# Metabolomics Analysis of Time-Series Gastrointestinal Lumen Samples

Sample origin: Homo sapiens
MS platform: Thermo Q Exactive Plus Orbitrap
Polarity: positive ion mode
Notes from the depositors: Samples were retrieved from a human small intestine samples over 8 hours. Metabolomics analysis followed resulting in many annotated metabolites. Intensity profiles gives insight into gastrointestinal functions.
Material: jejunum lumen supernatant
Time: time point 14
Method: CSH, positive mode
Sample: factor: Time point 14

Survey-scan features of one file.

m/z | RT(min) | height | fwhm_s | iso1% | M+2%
504.3080 | 2.29 | 2.4e5 | 4 | 34 | -
658.5132 | 2.29 | 1.6e5 | 3 | - | -
365.2680 | 2.29 | 1.6e5 | 3 | - | -
521.1431 | 2.29 | 1.5e5 | 4 | 38 | -
453.1552 | 2.29 | 2.1e5 | 4 | - | -
526.2901 | 2.29 | 1.9e5 | 3 | - | -
360.3638 | 2.30 | 7.2e5 | 3 | 22 | -
614.4862 | 2.31 | 2.1e5 | 3 | 29 | -
570.4599 | 2.32 | 2.7e5 | 3 | 31 | -
214.0364 | 2.32 | 3.3e5 | 2 | - | -
526.4334 | 2.33 | 2.7e5 | 3 | - | -
482.4068 | 2.35 | 3.2e5 | 3 | 36 | -
403.3545 | 2.35 | 2.3e5 | 3 | 35 | -
358.3692 | 2.36 | 8.2e5 | 3 | 26 | -
438.3805 | 2.36 | 2.4e5 | 3 | 30 | -
467.2899 | 2.36 | 2.0e5 | 3 | - | -
135.1020 | 2.37 | 5.9e5 | 2 | - | -
214.1164 | 2.37 | 1.2e5 | 10 | - | -
474.3920 | 2.38 | 8.2e5 | 4 | 30 | -
550.3890 | 2.38 | 3.8e5 | 4 | 36 | -
214.0679 | 2.38 | 1.8e5 | 3 | - | -
394.3541 | 2.38 | 1.4e5 | 3 | - | -
326.3065 | 2.39 | 6.9e5 | 3 | 23 | -
256.2643 | 2.39 | 1.4e5 | 3 | - | -
348.2888 | 2.39 | 1.4e5 | 3 | - | -
214.0640 | 2.39 | 1.3e5 | 5 | - | -
135.1021 | 2.41 | 5.9e5 | 2 | - | -
381.2415 | 2.42 | 1.7e5 | 4 | - | -
210.0591 | 2.42 | 1.2e5 | 5 | - | -
428.3751 | 2.42 | 3.8e5 | 4 | 24 | -
214.0299 | 2.42 | 3.4e5 | 4 | - | -
635.4379 | 2.42 | 1.4e5 | 3 | - | -
356.9107 | 2.44 | 2.6e5 | 16 | - | -
369.3855 | 2.44 | 1.9e5 | 3 | 30 | -
626.4288 | 2.45 | 2.5e5 | 3 | 42 | -
196.1789 | 2.45 | 2.0e5 | 64 | - | -
198.1944 | 2.45 | 1.3e5 | 16 | - | -
158.0347 | 2.45 | 1.2e5 | 4 | - | -
213.2287 | 2.47 | 1.3e5 | 6 | - | -
270.2804 | 2.48 | 3.5e5 | 3 | - | -
188.0551 | 2.48 | 1.9e5 | 29 | - | -
362.9276 | 2.48 | 1.3e5 | 18 | - | -
424.8982 | 2.48 | 1.2e5 | 16 | - | -
252.0467 | 2.48 | 1.2e5 | 6 | - | -
142.0043 | 2.48 | 3.0e5 | 55 | - | -
214.0294 | 2.48 | 2.5e5 | 1 | - | -
135.1021 | 2.50 | 6.1e5 | 7 | - | -
635.4379 | 2.51 | 2.0e5 | 3 | - | -
393.3214 | 2.51 | 1.7e5 | 3 | - | -
413.2678 | 2.51 | 1.7e5 | 18 | - | -
196.1599 | 2.51 | 1.5e5 | 28 | - | -
346.8822 | 2.51 | 1.3e5 | 15 | - | -
278.8943 | 2.52 | 2.4e5 | 16 | - | -
341.3176 | 2.52 | 1.3e5 | 13 | - | -
214.1476 | 2.54 | 5.2e5 | 9 | - | -
312.3636 | 2.54 | 1.9e5 | 3 | - | -
331.2857 | 2.54 | 1.6e5 | 2 | - | -
388.3436 | 2.54 | 1.5e5 | 4 | 24 | -
683.5456 | 2.54 | 1.3e5 | 2 | - | -
415.2381 | 2.54 | 1.2e5 | 3 | - | -
313.2750 | 2.54 | 1.2e5 | 3 | - | -
135.1021 | 2.55 | 6.1e5 | 2 | - | -
288.9232 | 2.55 | 5.8e5 | 24 | - | -
158.9647 | 2.55 | 1.2e5 | 13 | - | -
196.1809 | 2.57 | 1.9e5 | 68 | - | -
214.9578 | 2.57 | 1.5e5 | 5 | - | -
213.2283 | 2.57 | 1.3e5 | 9 | - | -
337.3090 | 2.57 | 1.3e5 | 2 | - | -
460.2711 | 2.58 | 1.4e5 | 28 | - | -
343.3332 | 2.59 | 1.8e5 | 21 | 15 | -
373.2128 | 2.59 | 1.4e5 | 2 | - | -
214.1095 | 2.60 | 2.6e5 | 13 | - | -
404.2964 | 2.60 | 2.1e5 | 3 | 40 | -
429.1552 | 2.60 | 1.8e5 | 4 | - | -
682.3657 | 2.60 | 1.2e5 | 3 | - | -
214.0368 | 2.60 | 2.9e5 | 4 | - | -
135.1020 | 2.61 | 6.3e5 | 3 | - | -
399.3958 | 2.61 | 4.4e5 | 3 | 24 | -
354.3379 | 2.61 | 3.5e5 | 3 | 26 | -
282.2802 | 2.61 | 2.8e5 | 4 | 12 | -
198.1774 | 2.61 | 2.5e5 | 15 | - | -
376.3199 | 2.61 | 1.9e5 | 3 | 16 | -
497.1431 | 2.61 | 1.3e5 | 5 | - | -
336.2909 | 2.62 | 2.7e5 | 3 | 26 | -
466.3310 | 2.62 | 1.9e5 | 4 | 30 | -
635.4375 | 2.62 | 1.5e5 | 2 | - | -
458.3643 | 2.62 | 1.2e5 | 2 | - | -
220.9352 | 2.63 | 3.0e5 | 24 | - | -
437.3471 | 2.63 | 1.2e5 | 12 | - | -
226.9522 | 2.64 | 4.8e5 | 27 | - | -
214.0302 | 2.64 | 3.5e5 | 6 | - | -
135.1021 | 2.64 | 6.8e5 | 9 | - | -
462.3922 | 2.64 | 1.6e5 | 4 | 34 | -
439.3159 | 2.65 | 3.8e5 | 4 | 24 | -
216.9236 | 2.65 | 2.5e5 | 17 | - | -
198.1784 | 2.65 | 2.2e5 | 4 | - | -
430.3906 | 2.65 | 1.8e5 | 3 | - | -
270.2804 | 2.66 | 2.8e5 | 3 | 21 | -
356.9106 | 2.67 | 2.0e5 | 7 | - | -
683.5461 | 2.67 | 3.8e5 | 2 | - | -
